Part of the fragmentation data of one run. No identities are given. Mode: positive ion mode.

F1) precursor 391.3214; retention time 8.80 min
+++ (>33%): [111.085,137.103,179.141,292.172,389.255,389.306,391.319]
++ (8-33%): [116.987,203.054,331.264]

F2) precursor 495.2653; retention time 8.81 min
+++ (>33%): [495.263]
++ (8-33%): [111.045,121.104,139.021,172.117,207.167,256.262,309.164,326.330,492.295]

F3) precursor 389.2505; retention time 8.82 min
+++ (>33%): [389.247]
++ (8-33%): [116.996,137.094,277.995,279.138,309.160,319.065,327.219,335.264,362.145]

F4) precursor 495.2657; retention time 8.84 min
+++ (>33%): [95.090,151.151,158.967,293.163,293.200,438.196,495.261]
++ (8-33%): [125.014,226.955,394.271]

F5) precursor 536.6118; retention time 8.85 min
+++ (>33%): [137.140,170.081,199.092,207.107,262.782,345.693,408.172,495.260,496.283,534.399]

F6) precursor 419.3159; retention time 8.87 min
+++ (>33%): [135.053,263.159,285.139,320.343,329.187,333.201,334.168,362.243,363.208,417.343]

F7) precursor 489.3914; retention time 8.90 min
+++ (>33%): [132.984,139.152,157.090,177.091,263.125,317.199,448.387,487.371,487.502,489.386]

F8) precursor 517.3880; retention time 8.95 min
+++ (>33%): [123.039,238.179,241.090,257.224,304.183,317.249,348.203,500.307,515.370,517.384]

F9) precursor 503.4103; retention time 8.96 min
+++ (>33%): [162.056,167.032,193.075,316.256,389.316,485.402,501.346,501.397,501.403,503.408]

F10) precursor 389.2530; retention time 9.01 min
+++ (>33%): [149.021,389.256]
++ (8-33%): [106.034,123.081,155.106,163.073,235.138,255.124,313.195,329.242]

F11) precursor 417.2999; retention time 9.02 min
+++ (>33%): [133.069,161.107,192.080,303.164,337.231,373.227,385.270,386.302,415.276,415.345]

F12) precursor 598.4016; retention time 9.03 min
+++ (>33%): [117.095,157.100,210.111,233.131,313.219,435.799,447.848,482.533,596.304,598.400]

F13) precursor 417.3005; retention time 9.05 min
+++ (>33%): [116.053,139.067,144.033,151.156,172.115,263.163,288.919,343.226,386.269,415.287]

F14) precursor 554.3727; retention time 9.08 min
+++ (>33%): [329.249,534.699,551.341,552.361,552.565,554.372]
++ (8-33%): [232.128,299.171,335.315,487.142]

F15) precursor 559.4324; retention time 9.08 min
+++ (>33%): [187.993,197.080,220.934,461.351,499.381,515.377,557.416,557.453,557.475,559.435]

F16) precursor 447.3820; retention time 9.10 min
+++ (>33%): [97.063,237.108,359.317,445.255,445.315,445.364]
++ (8-33%): [209.106,229.164,284.726,391.483]

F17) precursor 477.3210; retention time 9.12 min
+++ (>33%): [153.054,154.056,171.067,305.171,309.171,341.315,417.290,475.289,475.382,477.316]

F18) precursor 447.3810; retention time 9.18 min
+++ (>33%): [97.108,123.116,125.094,177.159,194.086,399.243,414.279,445.256,445.284,445.342]

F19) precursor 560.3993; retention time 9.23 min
+++ (>33%): [151.077,265.100,447.347,448.269,449.275,495.302,499.453,557.419,557.484,558.449]

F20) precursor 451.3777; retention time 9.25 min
+++ (>33%): [109.100,278.147,449.278,449.303,451.376]
++ (8-33%): [285.277,315.159,385.149,449.205,449.239]

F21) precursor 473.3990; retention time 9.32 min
+++ (>33%): [172.117,179.068,295.211,360.335,361.199,415.284,416.279,457.332,471.309,471.379]

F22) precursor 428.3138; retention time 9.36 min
+++ (>33%): [127.074,153.095,158.963,164.084,215.123,217.030,311.295,331.147,352.327,387.228]

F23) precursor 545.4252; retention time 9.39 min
+++ (>33%): [457.403,485.391,543.400,543.438]
++ (8-33%): [115.075,333.128,375.322,403.314,488.378,542.440]

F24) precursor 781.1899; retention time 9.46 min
+++ (>33%): [99.093,224.059,226.947,231.154,442.301,443.351,483.551,510.558,777.568,781.191]

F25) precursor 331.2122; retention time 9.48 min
+++ (>33%): [331.209]
++ (8-33%): [117.090,156.074,199.128,235.120,238.136,283.153,314.185,329.123,329.178]

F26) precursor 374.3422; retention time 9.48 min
+++ (>33%): [132.081,133.101,150.092,151.094,190.097,197.148,207.102,263.160,320.186,374.339]

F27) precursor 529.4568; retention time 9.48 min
+++ (>33%): [398.367,527.404,529.456]
++ (8-33%): [144.081,226.951,352.352,461.355,473.412,496.832,527.440]

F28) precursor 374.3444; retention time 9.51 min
+++ (>33%): [106.087,127.007,127.038,132.082,133.088,148.105,150.091,336.910,349.233,374.344]

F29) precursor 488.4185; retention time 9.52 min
+++ (>33%): [488.412]
++ (8-33%): [233.156,247.245,375.207,404.354,417.379,427.298,439.368,485.398,486.399]

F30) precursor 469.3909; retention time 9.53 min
+++ (>33%): [157.103,172.115,355.221,466.540,467.320,469.385]
++ (8-33%): [116.057,179.106,240.285,467.291]

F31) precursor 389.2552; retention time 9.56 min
+++ (>33%): [389.253]
++ (8-33%): [107.088,137.138,149.023,184.119,249.173,317.223,320.112,331.181,343.134]

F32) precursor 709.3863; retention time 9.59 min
+++ (>33%): [97.063,177.116,191.102,216.932,291.119,391.316,452.512,674.419,707.170,707.491]

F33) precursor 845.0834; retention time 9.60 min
+++ (>33%): [117.090,226.952,302.197,354.197,361.251,381.190,449.226,452.531,510.566,842.550]

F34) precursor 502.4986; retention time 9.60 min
+++ (>33%): [184.892,206.089,231.100,270.173,292.230,391.201,399.816,415.398,446.337,500.427]

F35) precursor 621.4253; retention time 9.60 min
+++ (>33%): [226.951,621.416]
++ (8-33%): [115.074,137.054,382.260,411.295,465.231,588.336,619.393,619.493]

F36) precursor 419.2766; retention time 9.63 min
+++ (>33%): [417.270,417.286,417.293,419.276]
++ (8-33%): [149.027,158.961,193.091,238.123,281.788,417.236]

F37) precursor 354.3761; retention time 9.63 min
+++ (>33%): [93.067,109.098,123.115,167.101,175.080,236.235,267.159,284.295,285.298,352.364]

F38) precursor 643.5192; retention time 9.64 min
+++ (>33%): [262.248,500.485,501.490,518.491,519.501,641.443,643.524]
++ (8-33%): [263.258,641.369,641.506]

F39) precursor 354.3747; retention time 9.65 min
+++ (>33%): [95.087,105.069,127.074,149.020,185.119,284.294,354.373]
++ (8-33%): [97.108,149.134,266.288]

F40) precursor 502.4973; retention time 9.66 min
+++ (>33%): [97.069,138.065,291.159,324.320,439.388,444.359,457.279,499.379,500.526,502.498]

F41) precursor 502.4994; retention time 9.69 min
+++ (>33%): [254.289,277.203,359.310,365.204,414.316,434.247,443.306,500.400,500.513,502.498]

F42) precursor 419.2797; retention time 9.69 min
+++ (>33%): [419.275]
++ (8-33%): [149.026,153.051,173.134,195.093,277.137,302.166,417.152,417.259,417.302]

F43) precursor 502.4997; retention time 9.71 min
+++ (>33%): [114.065,123.114,243.939,279.098,281.100,345.305,366.304,415.394,443.343,500.514]

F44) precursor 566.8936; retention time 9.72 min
+++ (>33%): [226.951,362.930]
++ (8-33%): [191.180,294.935,445.257,521.604,535.827,551.405,564.374,564.597]

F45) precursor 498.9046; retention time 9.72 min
+++ (>33%): [226.952]
++ (8-33%): [155.071,158.964,423.353,457.328,495.178,496.329,496.564,497.329,497.388]

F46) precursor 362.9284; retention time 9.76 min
+++ (>33%): [90.979,158.965,193.091,195.102,209.082,237.142,249.179,361.202,361.229,361.265]

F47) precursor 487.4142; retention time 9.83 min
+++ (>33%): [216.925,485.397,487.409]
++ (8-33%): [117.144,235.117,235.172,417.347,484.535,485.231,485.268]

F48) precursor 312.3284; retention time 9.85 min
+++ (>33%): [312.326]
++ (8-33%): [111.081,123.039,125.099,132.086,203.179,216.196,245.084,266.281,310.176]

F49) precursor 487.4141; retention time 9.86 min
+++ (>33%): [115.096,212.983,291.166,429.296,466.520,478.378,483.543,484.534,485.397,485.544]

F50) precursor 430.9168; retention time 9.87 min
+++ (>33%): [158.963,429.292]
++ (8-33%): [109.101,111.115,155.032,160.966,226.947,243.153,279.122,329.170]

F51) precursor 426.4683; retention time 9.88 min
+++ (>33%): [198.218,227.258,408.456,426.469]
++ (8-33%): [136.961,170.200,181.082,226.255,407.293,408.488]

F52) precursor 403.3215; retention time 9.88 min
+++ (>33%): [109.103,135.122,136.100,175.080,259.165,275.159,313.206,345.242,356.219,403.318]

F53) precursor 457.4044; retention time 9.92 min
+++ (>33%): [457.404]
++ (8-33%): [135.006,191.007,215.149,223.127,363.266,389.278,442.326,454.524,455.809]

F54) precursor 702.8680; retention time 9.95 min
+++ (>33%): [226.953,294.934]
++ (8-33%): [158.964,335.220,362.923,466.538,467.525,467.532,699.536,700.476]

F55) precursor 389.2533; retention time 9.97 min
+++ (>33%): [389.250]
++ (8-33%): [165.093,218.129,251.123,276.137,292.196,297.184,387.208,387.242,387.305]

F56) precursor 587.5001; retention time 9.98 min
+++ (>33%): [585.481,587.495]
++ (8-33%): [191.072,226.959,273.168,373.735,526.451,554.366,584.481,584.868]

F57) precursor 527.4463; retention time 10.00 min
+++ (>33%): [527.444]
++ (8-33%): [133.101,524.600,525.287,525.344,525.419,525.586,525.844]
+ (<8%): [459.428,524.324]

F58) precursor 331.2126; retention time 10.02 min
+++ (>33%): [234.223,331.211]
++ (8-33%): [143.076,176.076,180.074,229.113,232.072,259.142,288.776,315.152]

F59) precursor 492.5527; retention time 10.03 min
+++ (>33%): [492.549]
+ (<8%): [158.964,242.286,270.313,347.286,357.399,489.327,490.314,490.356,490.526]

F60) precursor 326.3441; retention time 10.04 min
+++ (>33%): [308.329,326.342]
++ (8-33%): [107.084,111.045,112.113,121.067,127.101,133.098,256.161,256.263]

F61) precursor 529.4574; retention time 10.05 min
+++ (>33%): [527.442,529.454]
++ (8-33%): [237.129,259.136,345.212,402.295,443.355,465.257,526.444,527.286]

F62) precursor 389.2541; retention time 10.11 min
+++ (>33%): [389.249]
++ (8-33%): [216.102,226.042,249.114,319.225,321.155,331.216,333.176,341.194,387.234]

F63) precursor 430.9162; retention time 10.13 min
+++ (>33%): [158.964,226.952,429.328]
++ (8-33%): [187.022,261.139,278.145,347.260,373.235,429.200,429.262]

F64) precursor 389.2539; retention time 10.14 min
+++ (>33%): [389.251]
++ (8-33%): [107.965,237.037,275.178,283.149,301.155,331.216,344.226,387.178,387.235]

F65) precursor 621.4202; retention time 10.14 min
+++ (>33%): [619.389,619.436,621.413]
++ (8-33%): [293.183,342.201,361.234,497.248,502.254,619.420,619.649]

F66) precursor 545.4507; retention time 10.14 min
+++ (>33%): [123.039,543.397,543.442,545.451]
++ (8-33%): [433.326,481.272,542.514,542.580,542.897,543.358]

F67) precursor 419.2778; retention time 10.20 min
+++ (>33%): [419.274]
++ (8-33%): [158.973,207.113,273.161,301.205,335.173,417.181,417.258,417.308,417.366]

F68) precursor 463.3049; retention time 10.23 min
+++ (>33%): [463.302]
++ (8-33%): [125.061,139.114,170.026,242.286,245.121,327.226,395.806,460.300,461.366]

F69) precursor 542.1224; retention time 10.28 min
+++ (>33%): [226.954,539.591,542.126]
++ (8-33%): [164.115,288.324,372.171,485.403,521.312,538.581,540.424]

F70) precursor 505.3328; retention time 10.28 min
+++ (>33%): [503.301,505.334]
++ (8-33%): [147.131,184.890,195.091,347.268,502.466,503.374,503.409,503.516]

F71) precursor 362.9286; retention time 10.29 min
+++ (>33%): [158.964,226.952,361.234,361.269]
++ (8-33%): [119.028,178.100,207.101,233.080,235.132,361.309]

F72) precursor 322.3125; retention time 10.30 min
+++ (>33%): [322.313]
++ (8-33%): [112.080,113.059,165.072,166.158,219.141,232.175,237.752,249.110,263.159]

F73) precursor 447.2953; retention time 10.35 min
+++ (>33%): [447.294]
++ (8-33%): [247.164,251.141,359.266,375.230,404.392,445.234,445.281,445.326,445.361]

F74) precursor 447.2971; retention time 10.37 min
+++ (>33%): [447.292]
++ (8-33%): [193.083,359.249,445.273,445.323,445.329,445.368]
+ (<8%): [133.986,182.983,243.022]

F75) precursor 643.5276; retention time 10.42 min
+++ (>33%): [226.950,251.128,641.428,641.475,641.490,641.506,641.575,643.523]
++ (8-33%): [109.105,117.099]

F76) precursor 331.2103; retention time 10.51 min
+++ (>33%): [331.211]
++ (8-33%): [121.062,149.102,163.068,198.130,209.108,215.138,257.134,272.163,329.190]

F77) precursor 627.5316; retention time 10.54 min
+++ (>33%): [108.087,158.963,193.083,207.136,226.954,524.344,625.397,625.470,625.524,627.529]

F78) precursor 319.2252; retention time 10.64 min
+++ (>33%): [88.968,96.081,123.039,147.099,184.987,206.152,207.104,275.060,317.166,317.193]

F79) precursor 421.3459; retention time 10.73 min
+++ (>33%): [419.278]
++ (8-33%): [150.030,151.153,172.174,263.137,298.146,319.194,365.197,402.208,419.379]

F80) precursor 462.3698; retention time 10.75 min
+++ (>33%): [175.069,237.108,281.097,404.282,405.307,421.342,422.347,459.305,460.362,460.419]

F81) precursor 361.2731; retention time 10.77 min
+++ (>33%): [158.963]
++ (8-33%): [120.099,184.116,195.066,226.952,243.119,298.799,305.222,359.205,359.243]

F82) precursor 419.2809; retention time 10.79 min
+++ (>33%): [108.050,155.069,169.049,211.776,216.926,277.140,289.135,347.214,399.303,417.293]

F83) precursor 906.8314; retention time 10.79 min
+++ (>33%): [226.956,362.928,396.425,430.912,494.566,495.567,496.577,498.901,509.581,566.886]

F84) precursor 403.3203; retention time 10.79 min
+++ (>33%): [109.101,113.062,124.081,233.113,273.158,343.208,401.276,401.304,403.323]
++ (8-33%): [401.205]

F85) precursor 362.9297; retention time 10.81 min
+++ (>33%): [158.966,226.950,295.116,303.157,361.221,361.228,361.272]
++ (8-33%): [249.107,263.195,290.165]

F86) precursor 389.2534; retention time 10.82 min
+++ (>33%): [389.249]
++ (8-33%): [179.841,229.086,276.180,277.173,331.192,332.235,341.185,387.233]
+ (<8%): [387.300]

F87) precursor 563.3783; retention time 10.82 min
+++ (>33%): [226.952,563.376]
++ (8-33%): [158.963,254.285,277.180,282.318,560.446,561.384,561.412,561.458]

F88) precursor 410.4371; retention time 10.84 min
+++ (>33%): [158.153,410.435]
++ (8-33%): [97.065,123.103,156.137,160.164,163.079,199.067,231.136,344.267]

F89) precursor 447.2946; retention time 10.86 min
+++ (>33%): [445.366,447.293]
++ (8-33%): [158.964,196.983,197.114,345.201,389.221,399.227,445.280,445.433]

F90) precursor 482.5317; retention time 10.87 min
+++ (>33%): [450.246,480.550,482.526]
++ (8-33%): [156.964,254.285,351.181,423.282,449.226,479.284,480.276]

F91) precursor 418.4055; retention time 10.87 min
+++ (>33%): [115.074,120.055,127.034,146.981,223.074,235.128,289.176,361.230,372.297,400.290]

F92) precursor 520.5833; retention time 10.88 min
+++ (>33%): [520.581]
+ (<8%): [254.292,270.314,271.324,293.171,391.318,517.477,517.537,518.389,518.555]

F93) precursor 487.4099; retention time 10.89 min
+++ (>33%): [485.331,487.411]
++ (8-33%): [217.039,259.168,331.216,333.240,425.288,484.548,485.278,485.394]

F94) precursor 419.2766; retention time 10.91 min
+++ (>33%): [419.274]
++ (8-33%): [110.057,166.060,249.173,264.171,349.270,351.214,399.228,417.250,417.293]

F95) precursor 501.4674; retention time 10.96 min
+++ (>33%): [158.964,226.952,501.466]
++ (8-33%): [129.147,317.109,348.270,416.299,499.375,499.452,499.554]

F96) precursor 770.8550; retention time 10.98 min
+++ (>33%): [226.952,362.926,430.910]
++ (8-33%): [182.822,294.934,508.590,640.563,767.635,767.695,768.600]

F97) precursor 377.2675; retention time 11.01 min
+++ (>33%): [123.044,123.125,193.084,219.064,249.110,294.180,319.192,375.155,375.188,375.233]

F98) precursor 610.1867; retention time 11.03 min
+++ (>33%): [221.086,355.069]
++ (8-33%): [147.068,149.045,281.056,285.006,299.062,357.068,607.408,608.664]

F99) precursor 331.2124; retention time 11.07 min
+++ (>33%): [331.209]
++ (8-33%): [153.090,177.031,202.131,235.126,240.177,249.158,268.292,273.195,329.188]

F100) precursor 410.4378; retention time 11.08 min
+++ (>33%): [125.134,158.154,165.093,178.177,186.185,217.025,263.163,275.080,282.183,395.213]

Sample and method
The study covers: Acropora, Porites
MS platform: maXis
Preparation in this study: Tissue discs extracted in 70% methanol/30% water; Bruker maXis qTOF, water-acetonitrile gradient with 0.1% formic acid, 0.5 ml/min, positive mode data-dependent MS/MS.
Study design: Coral holobionts on remote reef islands were sampled along transects across the interface with competing algae or other corals. Samples A to E run from coral, through the interaction zone, into the competitor. The study tests how self versus non-self interactions change the coral metabolome.
Extract: 70% methanol
Transect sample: B
Material: coral or algae tissue disc
Setting: Flint island
Method: maXis qTOF positive mode
Title: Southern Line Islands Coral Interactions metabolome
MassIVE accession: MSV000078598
